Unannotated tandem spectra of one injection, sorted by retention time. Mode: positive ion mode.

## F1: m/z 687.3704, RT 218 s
229.1704(100)|217.0972(27)|534.2489(23)|212.1179(20)|440.2757(16)|230.1733(14)|70.0754(10)|167.0942(10)|288.1369(9)|309.1635(8)|185.1060(8)|189.1007(8)|647.3389(7)|535.2528(7)|516.2396(6)|183.1625(6)|244.1466(5)|343.2190(5)|184.1222(5)|314.1673(5)|441.2789(4)|171.0901(4)

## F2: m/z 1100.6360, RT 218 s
1100.6362(100)|594.3568(90)|838.4905(32)|365.2396(28)|595.3596(26)|871.5182(16)|839.4937(14)|337.2438(14)|609.3724(12)|230.1293(10)|872.5207(7)|440.2748(6)|360.2128(6)|366.2425(5)|245.1446(5)|596.3629(5)|263.1563(5)|610.3752(4)|577.3306(4)|217.1491(4)|840.4968(4)|399.2255(4)

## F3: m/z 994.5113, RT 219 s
376.2089(100)|261.1405(60)|618.3222(53)|619.3107(47)|505.2325(34)|994.5116(29)|233.1435(24)|506.2195(24)|358.1569(23)|489.2975(21)|377.2123(19)|879.4398(17)|591.3100(16)|359.1428(16)|601.2943(15)|484.3034(15)|620.3122(15)|878.4519(14)|590.3246(12)|279.1518(10)|262.1437(9)|488.2050(8)

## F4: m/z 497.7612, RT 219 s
116.0816(100)|136.0869(75)|70.0755(42)|233.1441(35)|230.0919(34)|359.1429(29)|120.0922(29)|358.1571(26)|185.0692(21)|231.0761(21)|86.1067(19)|183.1636(18)|443.1806(18)|110.0832(18)|217.1480(17)|229.1732(17)|244.1090(16)|248.1035(16)|247.1211(15)|101.0810(15)|155.0941(15)|248.1572(13)

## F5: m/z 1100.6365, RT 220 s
594.3568(100)|1100.6356(100)|365.2397(37)|838.4906(34)|595.3583(32)|337.2434(19)|871.5174(16)|839.4929(15)|609.3725(15)|230.1291(13)|872.5216(8)|366.2431(8)|360.2130(7)|440.2756(7)|245.1447(7)|596.3600(6)|263.1553(6)|217.1483(5)|610.3751(5)|577.3298(5)|840.4958(5)|399.2259(4)

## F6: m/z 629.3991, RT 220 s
328.2431(100)|183.1625(84)|211.1590(66)|155.0941(64)|229.1699(38)|127.0980(29)|383.2507(25)|284.1569(23)|329.2452(22)|70.0752(19)|217.1488(18)|231.1855(17)|245.1440(17)|399.2259(17)|120.0915(15)|147.0888(15)|302.1699(14)|629.3990(14)|344.2016(13)|184.1663(12)|226.1351(12)|583.3561(11)

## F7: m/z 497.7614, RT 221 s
116.0811(100)|136.0874(68)|70.0754(60)|183.1632(55)|229.1702(52)|120.0923(47)|86.1068(41)|146.1080(28)|243.1655(26)|233.1464(24)|110.0827(23)|358.1557(23)|217.1466(22)|211.1588(21)|247.1199(20)|185.0682(20)|84.0568(20)|230.0928(20)|248.1059(19)|359.1464(19)|247.1732(19)|399.2260(18)

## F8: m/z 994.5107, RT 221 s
376.2083(100)|261.1408(64)|484.3031(50)|618.3216(39)|619.3092(37)|506.2167(25)|505.2332(25)|233.1438(23)|358.1570(21)|994.5122(21)|489.2970(21)|991.5822(20)|229.1696(20)|359.1421(19)|485.3060(19)|990.5812(17)|377.2129(16)|728.4360(15)|879.4399(14)|601.2959(14)|244.1451(14)|620.3110(13)

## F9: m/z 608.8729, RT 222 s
229.1704(100)|217.1488(70)|116.0820(66)|183.1627(65)|70.0752(57)|211.1587(50)|245.1415(46)|110.0818(41)|244.1464(39)|364.1833(38)|136.0871(32)|326.2265(30)|230.1308(30)|86.1065(29)|120.0920(29)|185.1077(28)|226.1714(27)|477.2738(23)|129.1138(21)|233.1118(20)|215.1553(19)|284.1442(19)

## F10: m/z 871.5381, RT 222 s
344.2028(100)|588.3356(59)|871.5405(31)|589.3387(20)|659.3766(19)|345.2058(19)|227.1179(16)|217.1487(14)|528.3474(12)|245.1440(12)|491.2784(8)|316.1851(8)|213.1752(8)|284.2150(7)|381.2726(7)|660.3788(7)|500.3521(7)|471.2491(6)|229.1702(5)|185.1780(4)|169.1102(4)|244.1451(4)

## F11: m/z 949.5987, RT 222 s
213.1385(100)|440.2752(20)|653.3971(17)|229.1705(11)|214.1412(11)|453.2716(8)|244.1457(8)|946.5520(7)|638.3848(6)|340.1837(6)|947.5503(6)|684.4077(6)|230.1295(6)|215.1546(6)|527.3114(6)|933.5923(5)|654.4028(5)|441.2773(5)|245.1402(5)|226.1340(5)|312.2117(5)|197.1428(5)

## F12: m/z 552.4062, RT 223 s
229.1709(100)|211.1594(51)|183.1633(39)|230.1298(17)|70.0758(16)|230.1743(15)|552.4084(11)|324.2488(10)|86.1068(10)|337.2452(9)|136.0882(8)|212.1627(7)|231.1148(7)|155.0945(7)|235.1619(6)|342.2594(5)|217.1481(5)|365.2411(5)|184.1664(5)|439.3173(4)|213.1019(4)|126.0661(4)

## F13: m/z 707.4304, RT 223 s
186.1376(100)|229.1711(38)|600.8693(30)|284.1417(29)|183.1633(28)|211.1596(25)|601.3690(24)|116.0815(23)|214.1339(21)|244.1462(20)|169.1108(17)|397.2330(17)|326.2277(16)|543.3354(16)|381.7175(15)|230.1302(15)|70.0752(14)|141.1148(14)|110.0826(12)|127.0985(12)|543.8339(12)|438.2625(12)

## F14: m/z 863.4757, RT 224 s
863.4778(100)|548.3028(57)|326.1917(48)|227.1184(37)|641.3674(26)|169.1105(22)|229.1703(22)|215.1544(16)|245.1417(15)|473.2668(15)|549.3060(14)|542.2933(14)|316.1851(14)|244.1461(14)|230.1306(12)|613.3700(11)|217.1480(10)|141.1144(10)|120.0923(9)|374.1949(9)|445.2710(9)|70.0765(9)

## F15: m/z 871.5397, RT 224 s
344.2032(100)|588.3364(47)|871.5431(37)|227.1190(27)|230.1302(24)|457.2948(24)|229.1710(22)|245.1442(20)|549.2993(19)|217.1488(17)|345.2061(17)|589.3391(17)|215.1544(16)|659.3758(16)|701.4254(15)|244.1456(13)|326.1925(12)|528.3462(12)|211.1591(10)|213.1749(9)|326.2288(9)|316.1883(9)

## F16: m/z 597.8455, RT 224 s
229.1712(100)|245.1341(96)|70.0752(65)|116.0822(65)|217.0970(62)|244.1463(60)|183.1643(58)|211.1598(57)|136.0881(57)|583.3547(54)|227.1190(50)|86.1063(46)|455.2912(44)|217.1478(43)|226.1344(43)|120.0919(42)|326.2264(34)|342.2050(33)|215.1545(32)|147.0886(31)|110.0824(29)|171.1628(28)

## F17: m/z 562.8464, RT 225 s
455.2858(100)|344.1987(85)|171.1606(84)|342.1979(83)|227.1156(74)|199.1199(67)|245.1415(61)|472.3130(52)|427.2900(42)|217.1461(41)|120.0906(40)|229.1312(36)|456.2893(32)|555.3539(31)|70.0746(31)|358.2299(29)|199.1563(25)|195.1248(24)|486.2928(23)|326.1872(22)|72.0902(21)|343.2006(20)

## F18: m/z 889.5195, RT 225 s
383.2471(100)|627.3770(41)|889.5192(30)|229.1676(24)|384.2500(21)|628.3801(15)|245.1414(11)|286.1909(11)|263.1530(10)|360.2092(9)|217.1465(8)|399.2215(6)|530.3210(5)|790.4478(4)|507.2825(4)|235.1571(4)|629.3831(3)|155.0925(3)|385.2531(3)|230.1705(3)|661.3652(3)|479.2860(2)

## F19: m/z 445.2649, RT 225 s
136.0857(100)|229.1677(62)|217.1470(37)|155.0920(31)|245.1424(23)|70.0745(21)|235.1583(21)|383.2465(16)|286.1918(14)|127.0967(12)|399.2204(12)|137.0888(12)|230.1707(9)|120.0893(9)|183.1601(8)|218.1501(7)|263.1520(7)|246.1408(5)|384.2473(5)|302.1642(4)|252.1487(4)|156.0961(4)

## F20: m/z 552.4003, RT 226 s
229.1676(100)|183.1606(47)|211.1561(45)|230.1267(23)|230.1711(15)|282.1018(13)|70.0741(12)|552.3979(12)|136.0865(9)|155.0930(9)|212.1591(8)|310.0983(8)|324.2446(7)|86.1057(7)|337.2396(7)|213.0777(7)|245.1377(6)|365.2373(6)|217.1454(6)|184.1629(6)|244.1409(5)|342.2544(5)

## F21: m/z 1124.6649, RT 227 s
926.5229(100)|1124.6652(81)|781.4815(48)|927.5259(46)|583.3397(34)|782.4846(20)|928.5278(14)|584.3421(11)|455.2780(9)|472.2538(8)|653.4194(8)|344.1927(7)|342.1922(6)|783.4875(5)|682.4104(5)|654.4212(3)|585.3431(3)|555.3450(3)|454.2424(3)|929.5305(3)|472.3047(3)|909.4979(3)

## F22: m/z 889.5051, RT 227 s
383.2412(100)|627.3677(40)|889.5056(30)|229.1642(24)|384.2444(22)|628.3707(16)|286.1866(11)|245.1380(11)|263.1487(9)|217.1429(9)|360.2040(9)|399.2149(6)|530.3127(5)|790.4342(4)|235.1539(4)|507.2753(4)|629.3735(3)|155.0900(3)|230.1672(3)|385.2472(3)|661.3532(3)|479.2803(2)

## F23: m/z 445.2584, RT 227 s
136.0836(100)|229.1638(69)|217.1430(52)|155.0902(36)|245.1387(33)|235.1533(32)|286.1868(22)|383.2416(21)|70.0736(21)|399.2162(19)|127.0947(13)|137.0880(13)|263.1478(10)|230.1673(10)|120.0896(8)|218.1463(7)|302.1635(6)|72.0891(6)|384.2437(6)|246.1423(5)|183.1579(5)|252.1434(5)

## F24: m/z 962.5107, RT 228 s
548.2797(100)|962.5120(75)|792.4036(75)|326.1781(58)|793.4061(35)|227.1091(34)|549.2823(29)|740.4073(27)|570.3008(26)|471.2313(24)|245.1348(23)|217.1397(19)|473.2458(17)|268.1724(15)|741.4095(12)|887.4781(11)|327.1809(11)|641.3379(9)|415.2398(9)|794.4089(9)|571.3035(9)|717.3692(9)

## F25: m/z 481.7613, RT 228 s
120.0872(100)|227.1087(42)|217.1393(31)|245.1344(25)|199.1139(22)|326.1787(18)|223.1145(17)|471.2297(11)|121.0895(11)|70.0722(10)|143.1237(7)|229.1606(7)|72.0882(6)|171.1182(6)|268.1700(6)|228.1119(6)|110.0770(5)|298.1836(5)|183.1564(5)|116.0776(5)|103.0605(5)|246.1431(4)

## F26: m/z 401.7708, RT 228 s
251.1571(100)|110.0769(57)|229.1610(49)|166.0674(46)|223.1614(38)|364.2399(32)|234.1324(29)|243.1390(22)|183.1547(22)|70.0725(21)|376.2054(19)|261.1425(18)|197.1340(17)|211.1479(15)|233.1474(15)|86.1024(13)|279.1575(13)|224.1670(12)|178.1424(11)|252.1600(10)|230.1686(10)|365.2433(8)

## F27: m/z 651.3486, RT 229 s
229.1610(100)|244.1361(50)|212.1080(40)|70.0724(34)|183.1551(29)|230.1203(28)|211.1500(26)|245.1304(26)|86.1034(20)|440.2585(20)|230.1654(19)|310.2207(16)|337.2277(16)|147.0824(15)|197.1348(14)|217.1412(14)|309.1512(13)|227.1106(13)|155.0886(13)|201.1303(12)|169.1405(11)|284.1320(11)

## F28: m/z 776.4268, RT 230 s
245.1171(100)|583.3262(34)|230.1171(22)|725.4214(19)|296.1998(16)|331.1646(14)|246.1203(13)|455.2666(12)|584.3286(12)|197.1325(12)|707.4091(11)|626.3536(10)|342.1842(10)|726.4237(9)|395.2690(8)|472.2938(7)|355.1635(6)|397.2473(6)|169.1375(6)|70.0715(6)|608.3422(5)|298.1805(5)

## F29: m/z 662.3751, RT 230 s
245.1171(100)|397.2475(25)|496.3144(24)|298.1797(20)|583.3257(20)|455.2678(14)|342.1840(12)|246.1206(12)|70.0718(10)|229.1582(9)|197.1326(8)|199.1119(8)|497.3180(8)|584.3273(7)|296.2001(7)|369.2510(6)|427.2722(6)|244.1327(6)|355.1625(6)|148.0644(6)|398.2503(5)|209.0959(5)

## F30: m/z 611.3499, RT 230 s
245.1171(100)|296.1996(31)|197.1323(30)|583.3246(22)|342.1840(22)|455.2672(17)|395.2669(17)|169.1383(15)|246.1205(15)|201.1272(13)|70.0717(12)|120.0859(10)|229.1580(9)|584.3299(9)|217.1397(9)|86.1020(8)|492.3194(8)|427.2729(7)|212.1073(7)|472.2956(7)|183.1534(6)|209.0958(6)

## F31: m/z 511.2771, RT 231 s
245.1182(100)|283.1314(63)|342.1837(42)|70.0720(38)|455.2655(36)|120.0855(36)|217.1375(34)|171.1529(33)|116.0751(28)|427.2757(20)|472.2947(19)|358.2156(19)|195.1161(17)|456.2751(15)|229.1584(12)|343.1864(12)|167.1218(12)|126.0584(11)|284.1346(11)|183.1520(11)|486.2779(11)|246.1224(10)

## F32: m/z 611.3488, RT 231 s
245.1171(100)|197.1323(31)|296.1996(29)|583.3260(21)|342.1839(18)|169.1378(16)|455.2681(15)|395.2682(14)|246.1198(14)|70.0718(14)|427.2713(8)|584.3280(8)|492.3195(8)|120.0857(8)|86.1021(7)|217.1370(7)|355.1635(7)|472.2939(6)|148.0643(6)|297.2026(6)|201.1267(6)|555.3322(6)

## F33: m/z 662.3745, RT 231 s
245.1173(100)|496.3139(25)|397.2469(24)|298.1796(21)|583.3251(20)|244.1320(15)|342.1844(15)|70.0715(14)|246.1201(14)|455.2681(13)|229.1595(10)|86.1020(9)|199.1118(9)|197.1329(9)|296.2007(8)|120.0860(7)|427.2740(7)|584.3282(7)|297.1938(6)|593.3643(6)|472.2925(6)|217.1380(6)

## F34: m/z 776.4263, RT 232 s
245.1171(100)|583.3254(31)|229.1584(30)|230.1169(26)|296.2010(16)|725.4182(16)|244.1324(14)|183.1541(14)|197.1327(13)|455.2686(13)|246.1201(13)|342.1845(12)|584.3268(12)|70.0718(12)|331.1646(12)|472.2906(11)|215.1429(11)|726.4253(9)|211.1484(9)|626.3511(9)|707.4081(9)|169.1376(8)

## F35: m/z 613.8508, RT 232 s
245.1173(100)|296.1998(32)|197.1324(28)|583.3240(20)|342.1842(20)|455.2676(17)|169.1378(16)|70.0717(16)|395.2682(15)|246.1191(13)|120.0857(11)|86.1026(10)|427.2739(9)|492.3197(8)|229.1585(8)|584.3275(7)|472.2940(7)|217.1371(7)|355.1637(6)|255.1166(6)|297.2020(6)|148.0651(5)

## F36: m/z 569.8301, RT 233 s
245.1193(100)|229.1578(88)|455.2656(68)|342.1832(67)|213.1627(55)|171.1529(54)|185.1695(47)|70.0716(47)|120.0853(46)|217.1360(42)|227.1060(39)|358.2051(37)|199.1121(35)|195.1168(30)|183.1527(29)|86.1027(27)|427.2723(27)|472.2922(27)|230.1177(26)|456.2674(26)|343.1862(25)|555.3309(24)

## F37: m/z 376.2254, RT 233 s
174.1320(100)|263.1424(42)|106.0703(31)|217.1362(26)|231.1518(19)|118.0703(18)|175.1347(16)|91.0593(10)|376.2225(8)|264.1482(8)|259.1476(8)|232.1543(5)|244.1671(3)|218.1359(3)|145.1028(3)|146.0629(3)|130.0732(2)|70.0695(2)|120.0880(2)

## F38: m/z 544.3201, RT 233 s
155.0863(100)|229.1589(99)|116.0750(69)|110.0768(66)|70.0715(60)|183.1541(59)|127.0915(59)|461.2876(38)|348.2067(36)|392.2304(34)|211.1486(33)|251.1533(24)|217.1371(22)|279.1482(22)|120.0856(19)|86.1021(19)|223.1591(18)|287.1445(17)|134.0756(17)|156.1064(15)|230.1631(15)|433.2951(14)

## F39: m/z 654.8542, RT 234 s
229.1583(100)|244.1322(80)|211.1485(49)|183.1534(41)|70.0719(38)|245.1220(31)|116.0754(31)|110.0760(30)|169.1373(29)|136.0789(27)|197.1323(25)|227.1071(24)|120.0856(22)|326.2094(20)|86.1014(20)|310.2152(20)|344.1846(19)|215.1421(19)|230.1143(17)|212.1067(16)|217.1357(16)|230.1627(15)

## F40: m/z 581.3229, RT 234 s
229.1578(100)|70.0723(45)|183.1530(40)|211.1468(31)|86.1025(28)|245.1200(25)|230.1180(25)|226.1232(25)|116.0755(24)|326.2112(23)|110.0770(21)|136.0797(20)|244.1329(17)|213.0906(17)|120.0866(16)|155.0858(16)|223.1581(15)|251.1525(15)|215.1456(14)|169.1397(13)|284.1271(13)|185.1688(13)

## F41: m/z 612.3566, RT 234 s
199.1478(100)|171.1535(79)|344.1842(78)|583.3245(66)|227.1061(51)|342.1831(42)|455.2671(40)|199.1115(38)|245.1281(35)|229.1217(28)|584.3277(28)|120.0855(22)|427.2727(22)|472.2930(20)|217.1374(20)|70.0716(20)|72.0872(17)|456.2704(16)|345.1877(16)|555.3315(16)|358.2152(14)|197.1324(14)

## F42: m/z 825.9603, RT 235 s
344.1841(100)|583.3246(46)|725.4192(42)|227.1061(33)|230.1169(29)|296.1996(21)|331.1638(20)|707.4094(20)|345.1867(18)|726.4227(18)|626.3514(17)|199.1115(16)|584.3277(16)|455.2663(16)|395.2672(13)|197.1324(13)|229.1219(13)|342.1830(11)|244.1331(10)|229.1582(10)|397.2473(9)|708.4095(8)

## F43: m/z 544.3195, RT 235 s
229.1591(100)|155.0860(98)|116.0760(79)|110.0765(76)|70.0713(55)|127.0916(51)|183.1536(43)|348.2055(43)|461.2896(30)|251.1539(28)|223.1594(28)|211.1493(27)|120.0847(25)|86.1020(24)|279.1502(24)|399.2028(20)|136.0799(20)|392.2300(18)|129.1044(18)|245.1262(16)|215.1437(15)|302.1503(15)

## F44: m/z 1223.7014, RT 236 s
926.4981(100)|1223.7029(97)|880.5287(59)|583.3249(47)|927.5015(47)|881.5312(29)|752.4695(18)|455.2658(16)|584.3289(16)|928.5055(15)|344.1840(14)|472.2414(12)|1025.5674(11)|342.1834(11)|682.3940(9)|753.4738(9)|882.5350(8)|1221.6877(8)|395.2664(8)|827.4304(7)|639.3845(6)|1026.5681(6)

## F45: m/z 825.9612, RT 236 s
344.1844(100)|583.3252(50)|725.4197(41)|227.1061(36)|230.1172(30)|296.2003(24)|331.1638(23)|199.1118(19)|345.1875(19)|707.4092(19)|626.3521(19)|584.3274(18)|455.2670(17)|726.4224(17)|229.1213(14)|395.2680(14)|197.1321(14)|342.1842(12)|244.1327(12)|397.2465(10)|708.4092(9)|472.2930(9)

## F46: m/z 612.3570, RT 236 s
199.1478(100)|171.1533(85)|344.1845(71)|583.3251(65)|227.1057(60)|342.1830(53)|455.2671(45)|199.1106(43)|245.1228(39)|70.0711(33)|229.1587(31)|120.0858(26)|584.3295(26)|229.1219(25)|197.1316(21)|427.2725(21)|296.2004(21)|217.1363(20)|169.1379(19)|472.2913(18)|456.2690(18)|195.1168(16)

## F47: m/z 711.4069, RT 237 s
344.1843(100)|227.1063(47)|583.3256(36)|496.3149(35)|397.2473(35)|199.1118(35)|298.1793(25)|229.1216(21)|345.1876(20)|455.2671(16)|342.1841(16)|584.3276(15)|247.1325(11)|497.3182(10)|398.2501(10)|70.0717(9)|297.1916(8)|245.1193(8)|296.2011(8)|197.1322(8)|369.2518(8)|555.3315(7)

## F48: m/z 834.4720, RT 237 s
344.1844(100)|583.3251(50)|725.4201(47)|227.1060(37)|230.1169(34)|244.1323(28)|331.1631(26)|296.1999(25)|245.1186(25)|345.1873(21)|707.4117(21)|726.4244(18)|455.2654(18)|626.3528(18)|584.3270(17)|395.2661(16)|197.1324(16)|229.1580(15)|199.1118(13)|229.1213(13)|342.1833(12)|169.1371(11)

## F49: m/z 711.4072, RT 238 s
344.1841(100)|227.1057(51)|199.1116(42)|397.2459(38)|496.3131(37)|583.3246(35)|298.1791(33)|229.1213(22)|455.2661(19)|345.1867(19)|342.1838(17)|584.3276(15)|70.0717(13)|245.1209(13)|296.1999(11)|247.1323(11)|497.3170(11)|398.2509(10)|197.1320(10)|326.1735(9)|229.1581(9)|86.1021(8)

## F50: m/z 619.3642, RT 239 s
540.0068(100)|558.0161(34)|477.9893(33)|583.3251(22)|393.9721(18)|475.9962(18)|344.1844(18)|227.1069(17)|455.9891(16)|415.9713(16)|245.1245(13)|413.9790(13)|342.1837(12)|229.1576(12)|199.1118(11)|217.1368(11)|70.0711(11)|455.2696(10)|183.1532(10)|136.0808(10)|171.1538(9)|584.3376(9)

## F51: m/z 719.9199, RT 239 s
344.1845(100)|229.1581(70)|244.1328(62)|227.1059(52)|583.3244(47)|397.2469(33)|281.2245(31)|199.1109(30)|496.3144(29)|298.1789(28)|70.0713(27)|455.2668(26)|245.1257(26)|342.1818(25)|345.1880(23)|229.1209(23)|253.2325(20)|211.1490(19)|197.1330(19)|183.1539(17)|217.1354(16)|169.1363(16)

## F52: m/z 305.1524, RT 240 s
132.0488(100)|158.0643(99)|130.0698(72)|219.0796(44)|157.0808(34)|175.0883(21)|174.0595(20)|173.0756(17)|156.0481(16)|159.0673(14)|243.1561(13)|146.0643(12)|131.0738(10)|186.0832(10)|172.1151(10)|198.1306(10)|185.0746(9)|203.0855(7)|186.1316(7)|200.1031(7)|144.0845(7)|201.0689(6)

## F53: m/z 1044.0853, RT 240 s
245.1164(100)|827.4298(46)|583.3246(37)|828.4332(18)|584.3272(12)|246.1197(11)|1032.6086(10)|455.2660(10)|342.1833(8)|373.1736(7)|638.3511(7)|355.1638(7)|865.4767(7)|472.2936(6)|829.4357(5)|1033.6118(5)|926.5004(4)|555.3302(4)|486.2674(4)|308.1989(4)|356.1499(4)|933.5408(4)

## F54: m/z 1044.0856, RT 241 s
245.1165(100)|827.4307(42)|583.3244(38)|828.4338(18)|584.3279(12)|246.1196(12)|455.2667(11)|1032.6091(10)|342.1838(8)|638.3513(8)|355.1638(8)|865.4791(7)|373.1740(6)|472.2924(6)|1033.6110(5)|555.3308(5)|829.4376(4)|356.1505(4)|933.5409(4)|308.1981(4)|486.2697(4)|926.4966(3)

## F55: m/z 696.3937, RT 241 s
245.1169(100)|200.1432(47)|583.3253(33)|342.1837(24)|455.2679(20)|638.3515(19)|584.3289(12)|246.1200(12)|229.1572(12)|70.0714(11)|228.1381(11)|472.2945(10)|427.2708(10)|120.0850(10)|155.1227(10)|409.2460(10)|195.1159(10)|217.1366(9)|86.1026(8)|183.1167(8)|308.1995(8)|537.3028(8)

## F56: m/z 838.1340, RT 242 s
245.1166(100)|583.3253(33)|827.4288(17)|653.3605(16)|453.2462(16)|455.2662(15)|340.1639(15)|584.3274(14)|342.1829(14)|638.3510(11)|246.1188(10)|226.1211(9)|472.2926(8)|654.3643(7)|427.2710(7)|828.4359(7)|635.3519(6)|296.1989(6)|355.1631(6)|555.3295(6)|197.1326(6)|229.1571(6)

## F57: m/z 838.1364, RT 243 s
245.1163(100)|583.3234(33)|827.4290(15)|653.3602(14)|455.2661(14)|340.1645(14)|453.2467(13)|342.1831(13)|584.3271(12)|246.1199(12)|638.3521(8)|70.0717(8)|828.4310(7)|226.1219(7)|472.2914(6)|296.1993(6)|427.2733(6)|355.1641(6)|344.1835(6)|555.3309(6)|635.3508(5)|229.1576(5)

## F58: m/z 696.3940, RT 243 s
245.1168(100)|200.1437(45)|583.3245(40)|342.1841(25)|455.2686(20)|638.3505(19)|229.1580(18)|70.0720(16)|217.1370(12)|246.1208(12)|584.3242(12)|120.0851(11)|195.1165(10)|472.2968(10)|620.3396(10)|211.1474(10)|86.1019(10)|197.1331(10)|427.2735(9)|308.2021(9)|537.3006(9)|358.2119(9)

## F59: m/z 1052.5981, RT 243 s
245.1163(100)|827.4303(49)|583.3257(37)|828.4316(22)|584.3260(14)|246.1188(12)|455.2665(12)|373.1728(8)|1032.6082(8)|355.1629(7)|342.1844(7)|472.2931(7)|638.3474(6)|829.4344(6)|865.4783(5)|1033.6088(5)|555.3300(5)|941.5160(5)|941.0116(4)|356.1489(4)|926.4972(4)|308.2003(4)

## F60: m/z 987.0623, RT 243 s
245.1164(100)|583.3259(37)|827.4301(25)|455.2671(12)|584.3282(12)|342.1839(12)|828.4345(12)|246.1205(12)|355.1631(10)|229.1568(8)|344.1835(7)|751.4347(7)|373.1737(6)|472.2928(6)|70.0719(4)|638.3509(4)|555.3298(4)|211.1483(4)|456.2715(4)|314.1886(4)|244.1328(4)|356.1518(4)

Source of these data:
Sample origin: Staphylococcus aureus
MS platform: maXis
Preparation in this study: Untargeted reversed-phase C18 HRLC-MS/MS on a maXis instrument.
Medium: RPMI
Method: RP-C18 untargeted LC-MS/MS, maXis
Dataset: UCSD U01 iARM Set01 COM01 RPMI Metabolomics Untargeted RP-C18
